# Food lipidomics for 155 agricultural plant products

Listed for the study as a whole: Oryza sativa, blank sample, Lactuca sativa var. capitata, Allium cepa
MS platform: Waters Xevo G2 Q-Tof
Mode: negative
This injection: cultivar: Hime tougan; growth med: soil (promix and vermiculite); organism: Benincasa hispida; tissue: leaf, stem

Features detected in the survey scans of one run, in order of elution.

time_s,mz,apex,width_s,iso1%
145,671.477,4.2e2,4,-
145,225.802,2.7e2,4,-
145,693.426,2.3e2,3,-
146,144.923,4.3e2,7,-
146,299.197,3.6e2,5,-
146,144.883,2.8e2,8,-
146,223.839,2.1e2,6,-
146,670.470,4.4e2,4,-
147,782.464,4.9e2,3,-
147,107.024,2.8e2,4,-
147,101.941,2.5e2,3,-
147,669.442,6.1e2,1,-
147,662.406,5.5e2,4,-
147,160.839,2.1e2,2,-
148,610.368,3.5e2,1,-
148,121.044,3.1e2,2,-
148,106.039,3.0e2,1,-
148,200.858,2.6e2,3,-
148,670.459,3.1e2,1,-
148,259.824,3.0e2,2,-
148,182.835,2.2e2,3,-
148,199.804,7.2e2,2,-
148,263.889,2.1e2,2,-
148,136.047,2.1e2,2,-
149,124.054,2.2e2,3,-
149,169.876,2.0e2,2,-
149,180.840,7.6e2,5,-
149,134.895,3.0e2,1,-
149,662.414,2.8e2,3,-
149,243.899,2.2e2,2,-
150,257.823,6.7e2,6,-
150,671.461,5.5e2,1,-
150,320.709,3.2e2,3,-
150,144.929,2.3e2,4,-
150,162.841,2.6e2,3,-
151,221.841,7.6e2,4,-
151,341.094,2.3e2,2,-
151,259.810,2.0e2,3,-
151,193.820,2.0e2,1,-
151,320.722,2.2e2,2,-
151,695.460,7.1e2,2,-
151,142.883,3.0e2,3,-
151,610.382,2.2e2,4,-
152,746.464,4.6e2,3,-
152,747.475,3.8e2,3,-
152,671.470,3.5e2,2,-
152,225.798,2.9e2,2,-
152,160.842,5.3e2,3,-
153,1156.349,3.5e2,3,-
153,159.975,2.6e2,1,-
153,134.034,2.3e2,3,-
153,652.427,5.6e2,3,-
153,1155.664,5.0e2,1,-
153,1156.336,4.5e2,3,-
153,760.259,2.5e2,7,-
153,696.479,2.1e2,2,-
153,671.459,4.2e2,3,-
154,691.437,4.3e2,7,-
154,1156.011,4.3e2,2,41
154,119.023,2.5e2,3,-
154,130.041,3.6e2,3,-
154,148.052,2.0e2,2,-
154,647.425,3.8e2,2,-
155,669.456,6.9e2,2,-
155,636.396,6.0e2,4,-
155,662.413,5.5e2,2,40
155,762.256,5.0e2,4,-
155,243.897,4.3e2,1,-
155,763.244,2.9e2,2,-
155,180.842,7.4e2,4,-
155,257.821,6.8e2,4,-
155,106.041,2.1e2,3,-
156,142.881,2.8e2,4,-
156,670.452,3.1e2,4,-
156,134.037,2.3e2,4,-
156,157.084,2.3e2,2,-
156,101.938,4.2e2,1,-
156,137.009,2.9e2,3,-
156,906.521,2.3e2,3,-
157,672.479,2.2e2,3,-
157,653.438,2.0e2,1,-
157,102.932,2.0e2,3,-
157,663.432,1.9e2,3,-
157,695.450,3.0e2,4,-
157,116.929,2.6e2,1,-
157,851.512,2.8e2,3,71
157,872.526,2.6e2,1,-
157,837.549,2.1e2,3,-
157,299.201,3.9e2,2,-
157,918.545,2.2e2,2,-
158,670.444,2.4e2,2,-
158,322.718,2.1e2,2,-
158,693.449,3.9e2,7,-
158,324.719,2.4e2,2,-
158,869.512,2.0e2,1,-
158,882.554,2.6e2,3,-
158,159.978,2.1e2,3,-
159,259.815,1.9e2,2,-
159,785.482,4.8e2,2,-
159,670.461,3.6e2,2,-
159,261.890,3.3e2,3,-
159,868.512,2.2e2,2,-
159,142.881,2.2e2,2,-
159,121.040,2.1e2,2,-
159,693.466,2.9e2,2,-
159,697.487,2.0e2,1,-
160,124.049,3.1e2,2,-
160,841.491,3.3e2,1,-
160,669.454,6.8e2,10,-
160,107.023,3.9e2,2,-
160,199.807,6.5e2,1,-
160,671.468,4.8e2,2,-
160,123.056,1.9e2,10,-
161,917.555,4.0e2,1,-
161,101.932,3.7e2,4,-
161,322.714,2.4e2,2,-
161,828.503,4.5e2,3,-
161,646.423,3.1e2,2,-
161,255.825,4.7e2,2,-
161,148.049,4.0e2,2,-
162,320.722,3.0e2,5,-
162,695.473,2.9e2,3,-
162,136.053,3.2e2,3,-
162,379.154,2.7e2,3,-
162,159.973,2.5e2,2,-
162,101.935,3.8e2,2,-
162,223.841,2.8e2,3,-
162,647.424,2.1e2,4,-
162,144.924,5.1e2,2,-
162,987.558,4.9e2,2,44
162,691.442,4.2e2,2,-
162,990.562,2.1e2,2,-
163,693.458,2.8e2,3,-
163,121.041,2.1e2,3,-
163,949.560,4.2e2,2,-
163,635.375,3.5e2,2,-
163,1127.548,3.0e2,3,-
163,255.824,5.7e2,4,-
163,144.880,3.8e2,3,-
163,1071.524,3.4e2,2,-
163,137.034,2.7e2,2,-
163,670.460,2.5e2,2,-
163,1015.580,6.6e2,3,-
163,637.394,2.4e2,2,-
164,987.547,6.7e2,5,-
164,257.820,6.0e2,8,-
164,995.563,3.1e2,3,-
164,162.840,2.4e2,2,-
164,107.024,2.3e2,2,-
164,1128.545,2.3e2,2,-
164,762.253,3.9e2,2,-
164,1127.566,2.6e2,4,-
164,1065.545,5.5e2,3,-
164,951.571,6.7e2,5,71
164,669.465,4.5e2,2,47
165,130.042,2.3e2,2,-
165,988.544,6.1e2,3,68
165,1006.527,2.6e2,4,-
165,134.041,2.5e2,2,-
165,636.396,2.1e2,3,-
165,221.846,6.0e2,2,-
165,121.040,2.9e2,2,-
166,137.010,3.5e2,2,-
166,1065.550,2.2e2,2,-
166,697.478,2.0e2,2,-
167,1013.578,3.4e2,1,-
167,854.515,3.4e2,2,-
167,322.714,2.9e2,3,-
167,848.519,2.2e2,4,-
167,320.714,3.0e2,4,-
167,773.461,2.7e2,2,-
167,832.502,4.4e2,1,-
167,134.039,2.8e2,3,-
167,199.805,5.7e2,15,-
167,847.495,3.2e2,3,-
167,159.971,2.5e2,3,-
168,670.462,2.8e2,2,-
168,219.849,7.6e2,2,-
168,695.463,3.2e2,1,-
168,159.977,2.6e2,3,-
169,144.924,4.2e2,2,-
169,902.580,4.0e2,4,-
169,839.572,3.5e2,2,-
169,123.056,2.2e2,3,-
169,1032.566,2.1e2,2,-
169,864.498,2.4e2,2,-
169,910.543,2.3e2,3,-
169,828.523,2.0e2,2,-
169,671.463,5.4e2,3,-
170,838.563,4.4e2,3,-
170,884.567,3.9e2,3,-
170,857.545,2.3e2,2,-
170,200.854,2.1e2,2,-
170,180.843,5.2e2,1,-
170,831.508,3.5e2,3,-
170,908.533,3.8e2,3,-
170,263.889,3.0e2,3,-
170,872.568,2.2e2,4,73
171,909.550,3.8e2,2,-
171,945.592,4.2e2,1,-
